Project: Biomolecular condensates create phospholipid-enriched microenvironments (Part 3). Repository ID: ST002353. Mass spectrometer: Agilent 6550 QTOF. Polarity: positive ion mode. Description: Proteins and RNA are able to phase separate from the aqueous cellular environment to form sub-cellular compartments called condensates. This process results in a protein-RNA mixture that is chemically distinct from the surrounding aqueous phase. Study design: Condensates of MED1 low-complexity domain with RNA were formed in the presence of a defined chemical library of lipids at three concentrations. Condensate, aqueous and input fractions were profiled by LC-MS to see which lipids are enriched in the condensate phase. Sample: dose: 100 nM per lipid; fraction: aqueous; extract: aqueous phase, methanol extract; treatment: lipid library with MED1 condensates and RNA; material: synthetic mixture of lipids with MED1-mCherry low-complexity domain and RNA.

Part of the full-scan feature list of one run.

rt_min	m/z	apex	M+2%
8.84	144.066	1.8e4	-
8.84	327.208	1.7e4	-
8.84	286.065	1.6e4	-
8.84	580.131	1.1e4	-
8.84	58.064	1.1e4	-
8.84	259.158	1.0e4	-
8.84	210.156	7.3e3	-
8.84	268.162	7.2e3	-
8.84	609.085	7.1e3	-
8.84	355.229	6.4e3	-
8.86	302.197	3.9e4	-
8.86	342.059	1.5e4	-
8.86	143.117	1.5e4	-
8.86	271.193	1.3e4	-
8.86	281.247	8.4e3	-
8.86	419.087	8.3e3	-
8.86	777.546	7.1e3	-
8.86	342.301	6.6e3	-
8.86	298.203	6.4e3	-
8.88	329.260	8.0e3	-
8.88	291.158	7.3e3	-
8.88	281.209	6.2e3	-
8.89	226.074	4.1e4	-
8.89	202.180	2.2e4	-
8.89	287.230	2.0e4	-
8.89	612.092	1.5e4	-
8.89	208.132	9.2e3	-
8.89	343.242	8.4e3	-
8.89	157.059	6.1e3	-
8.91	410.219	2.1e4	-
8.91	206.078	1.9e4	-
8.91	426.285	6.9e3	-
8.93	401.203	3.4e4	-
8.93	515.081	1.6e4	-
8.93	155.082	1.4e4	-
8.93	273.180	1.0e4	-
8.93	392.287	5.7e3	-
8.93	111.053	5.4e3	-
8.94	426.212	2.5e4	-
8.94	283.225	1.6e4	-
8.94	444.223	1.1e4	-
8.94	259.158	8.9e3	-
8.94	329.272	7.8e3	-
8.94	641.108	7.7e3	-
8.94	212.022	6.8e3	-
8.94	390.241	5.5e3	-
8.96	102.054	5.1e4	-
8.96	226.189	1.9e4	-
8.96	74.059	1.6e4	-
8.96	183.076	1.3e4	-
8.96	104.070	1.2e4	-
8.96	341.273	9.2e3	-
8.96	278.208	7.6e3	-
8.96	344.206	7.1e3	-
8.96	147.076	6.6e3	-
8.96	356.317	6.1e3	-
8.98	412.233	4.1e4	-
8.98	379.249	2.8e4	-
8.98	215.067	2.2e4	-
8.98	396.239	2.0e4	-
8.98	301.211	1.0e4	-
8.98	813.574	8.2e3	-
8.98	261.167	7.0e3	-
8.99	430.244	3.6e4	22
9.01	444.258	1.8e4	-
9.01	197.154	1.8e4	-
9.01	224.208	1.4e4	-
9.01	213.087	1.2e4	-
9.01	224.165	1.2e4	-
9.01	303.199	9.5e3	-
9.01	315.226	8.8e3	-
9.01	365.243	7.3e3	-
9.01	216.124	7.2e3	-
9.01	357.303	7.0e3	-
9.01	242.051	6.8e3	-
9.01	413.269	6.4e3	-
9.01	306.204	5.6e3	-
9.03	114.065	4.6e4	-
9.03	224.128	2.4e4	-
9.03	239.127	1.2e4	-
9.03	770.474	1.1e4	-
9.03	194.116	9.5e3	-
9.03	429.255	9.2e3	-
9.03	406.236	8.1e3	-
9.03	234.185	7.5e3	-
9.03	166.091	6.4e3	-
9.03	333.168	6.0e3	-
9.03	214.184	5.9e3	-
9.03	284.194	5.4e3	-
9.04	154.086	2.1e4	-
9.04	102.091	1.9e4	-
9.04	371.317	1.4e4	-
9.04	133.068	1.1e4	-
9.04	213.111	7.6e3	-
9.04	280.161	7.4e3	-
9.04	270.248	6.9e3	-
9.04	309.120	6.8e3	-
9.04	316.176	5.1e3	-
9.06	178.107	1.1e4	-
9.06	230.175	9.5e3	-
9.06	141.091	7.4e3	-
9.06	261.084	7.2e3	-
9.06	162.004	7.0e3	-
9.06	292.224	6.6e3	-
9.06	228.161	6.2e3	-
9.06	397.339	5.8e3	-
9.06	137.061	5.5e3	-
9.06	137.096	5.1e3	-
9.08	709.015	2.1e4	99
9.08	713.011	1.9e4	-
9.08	335.146	1.3e4	-
9.08	338.233	1.2e4	-
9.08	715.010	9.0e3	-
9.08	647.102	7.6e3	-
9.08	268.102	7.5e3	-
9.08	340.216	6.2e3	-
9.08	297.209	5.4e3	-
9.08	346.258	5.4e3	-
9.09	122.081	4.4e4	-
9.09	72.044	1.6e4	-
9.09	168.102	1.1e4	-
9.09	350.119	9.4e3	-
9.09	356.243	9.2e3	-
9.09	268.137	8.1e3	-
9.09	374.363	7.1e3	-
9.09	369.334	7.0e3	-
9.09	280.253	6.8e3	-
9.09	337.211	6.7e3	-
9.09	706.453	6.1e3	-
9.09	268.161	6.0e3	-
9.09	298.203	6.0e3	-
9.09	171.109	5.9e3	-
9.09	337.235	4.9e3	-
9.11	674.463	2.8e4	-
9.11	219.101	2.3e4	-
9.11	364.098	1.8e4	-
9.11	97.074	8.6e3	-
9.11	199.136	8.3e3	-
9.11	489.132	8.2e3	-
9.11	459.268	6.6e3	-
9.11	179.108	6.1e3	-
9.11	207.173	5.9e3	-
9.11	257.127	5.2e3	-
9.12	402.234	4.3e4	-
9.12	215.165	7.1e3	-
9.12	264.239	7.0e3	-
9.12	300.243	6.2e3	-
9.12	111.053	4.9e3	-
9.12	385.334	4.8e3	-
9.14	289.115	1.4e4	-
9.14	707.017	1.1e4	-
9.14	342.303	6.9e3	-
9.14	286.235	6.1e3	-
9.16	703.021	2.2e4	80
9.16	161.096	1.7e4	-
9.16	301.212	1.0e4	-
9.16	301.239	1.0e4	-
9.18	370.252	1.9e4	-
9.18	251.126	1.8e4	-
9.18	199.169	1.6e4	-
9.18	267.125	1.5e4	-
9.18	346.332	1.3e4	-
9.18	315.258	1.1e4	-
9.18	188.074	8.9e3	-
9.18	347.332	6.7e3	-
9.18	285.135	6.5e3	-
9.18	275.123	6.0e3	-
9.18	210.153	5.9e3	-
9.18	244.192	5.9e3	-
9.19	675.466	1.4e4	-
9.19	207.066	1.1e4	-
9.19	383.323	7.4e3	-
9.19	258.242	7.1e3	-
9.19	399.321	6.2e3	-
9.19	336.324	5.8e3	-
9.19	73.075	5.4e3	-
9.19	169.122	4.6e3	-
9.21	353.012	3.3e4	-
9.21	399.106	2.6e4	-
9.21	220.170	2.1e4	-
9.21	235.059	1.3e4	-
9.21	641.108	1.2e4	-
9.21	256.127	6.1e3	-
9.21	525.020	5.8e3	-
9.21	411.355	5.1e3	-
9.22	220.144	3.7e4	-
9.22	700.025	2.1e4	-
9.22	701.022	2.0e4	-
9.22	239.163	1.8e4	-
9.22	252.170	1.6e4	-
9.22	1047.035	1.5e4	66
9.22	371.256	1.3e4	-
9.22	249.073	1.1e4	-
9.22	575.549	1.1e4	-
9.22	343.226	1.1e4	-
9.22	524.022	1.0e4	-
9.22	573.535	9.2e3	-
9.22	523.024	8.7e3	-
9.22	296.200	7.3e3	-
9.22	343.289	7.3e3	-
